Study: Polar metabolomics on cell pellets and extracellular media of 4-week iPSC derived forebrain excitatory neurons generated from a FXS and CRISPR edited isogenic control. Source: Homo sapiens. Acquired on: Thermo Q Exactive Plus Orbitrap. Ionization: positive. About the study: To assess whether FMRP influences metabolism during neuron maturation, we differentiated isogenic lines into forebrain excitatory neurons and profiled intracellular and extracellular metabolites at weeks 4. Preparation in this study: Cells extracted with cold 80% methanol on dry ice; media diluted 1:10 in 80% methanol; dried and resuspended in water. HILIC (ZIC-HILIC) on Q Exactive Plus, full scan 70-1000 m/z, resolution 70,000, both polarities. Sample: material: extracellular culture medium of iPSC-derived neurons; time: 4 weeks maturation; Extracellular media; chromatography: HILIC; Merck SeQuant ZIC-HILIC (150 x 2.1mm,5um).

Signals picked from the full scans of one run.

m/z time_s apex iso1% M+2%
155.154 228 1.4e5 - -
196.108 228 1.3e5 - -
71.061 228 9.1e4 - -
158.165 228 8.5e4 - -
185.129 228 7.8e4 - -
154.123 228 7.6e4 - -
173.092 228 7.5e4 - -
159.076 228 7.5e4 - -
269.211 228 6.6e4 - -
96.064 228 6.4e4 - -
146.071 228 6.3e4 - -
134.118 228 5.9e4 - -
186.076 228 5.8e4 - -
167.154 228 5.8e4 - -
339.264 228 5.4e4 - -
309.227 228 4.9e4 - -
232.165 230 8.9e4 - -
190.050 230 7.9e4 - -
172.170 230 7.8e4 - -
130.050 230 6.7e4 - -
127.098 230 6.4e4 - -
271.074 230 5.6e4 - -
147.055 230 4.4e4 - -
167.082 231 1.8e5 - -
122.060 231 1.2e5 - -
220.133 231 1.2e5 - -
115.095 231 1.1e5 - -
156.991 231 7.1e4 - -
174.077 231 6.0e4 - -
286.958 231 5.9e4 - -
213.094 231 4.7e4 - -
229.155 232 1.3e5 - -
168.138 232 1.1e5 - -
377.145 232 1.0e5 - -
208.108 232 7.1e4 - -
233.152 232 7.1e4 - -
169.072 232 5.9e4 - -
81.070 232 5.9e4 - -
230.104 232 5.6e4 - -
168.088 232 5.5e4 - -
148.116 232 4.8e4 - -
143.154 234 2.9e5 - -
85.029 234 1.1e5 - -
180.088 234 1.0e5 - -
108.081 234 9.7e4 - -
234.918 234 9.3e4 - -
201.113 234 9.3e4 - -
365.207 234 8.7e4 - -
74.072 234 6.6e4 - -
226.180 234 4.6e4 - -
151.062 235 1.5e5 - -
245.150 235 6.1e4 - -
136.112 235 5.4e4 - -
163.112 235 5.1e4 - -
383.217 237 6.8e4 - -
190.098 237 6.8e4 - -
151.116 237 6.8e4 - -
260.072 237 6.7e4 - -
312.130 238 1.1e5 - -
232.170 238 7.1e4 - -
137.082 240 7.1e5 - -
232.166 240 1.1e5 - -
166.975 240 7.0e4 - -
164.101 240 6.7e4 - -
286.310 240 6.1e4 - -
194.129 240 6.0e4 - -
155.107 241 6.2e4 - -
134.081 241 5.2e4 - -
343.306 241 4.4e4 - -
276.196 242 8.1e5 - -
234.134 242 1.4e5 - -
182.118 242 7.0e4 - -
106.053 244 1.2e5 - -
166.109 247 5.7e4 - -
196.119 247 4.9e4 - -
216.159 248 9.2e4 - -
217.109 248 6.8e4 - -
296.051 248 6.0e4 - -
150.128 248 5.3e4 - -
265.155 248 4.5e4 - -
708.510 250 8.5e4 - -
192.113 250 6.6e4 - -
127.098 250 6.5e4 - -
246.134 250 6.2e4 - -
628.194 250 6.0e4 - -
161.092 250 5.8e4 - -
208.133 250 5.4e4 - -
203.184 250 5.2e4 - -
186.222 250 4.6e4 - -
160.901 250 4.5e4 - -
560.470 250 3.7e4 - -
228.086 251 4.8e4 - -
326.280 251 4.4e4 - -
128.071 252 3.7e5 - -
212.033 252 9.4e4 - -
156.991 252 6.4e4 - -
170.096 252 6.0e4 - -
110.097 252 5.2e4 - -
183.088 254 1.3e5 - -
175.144 254 8.8e4 - -
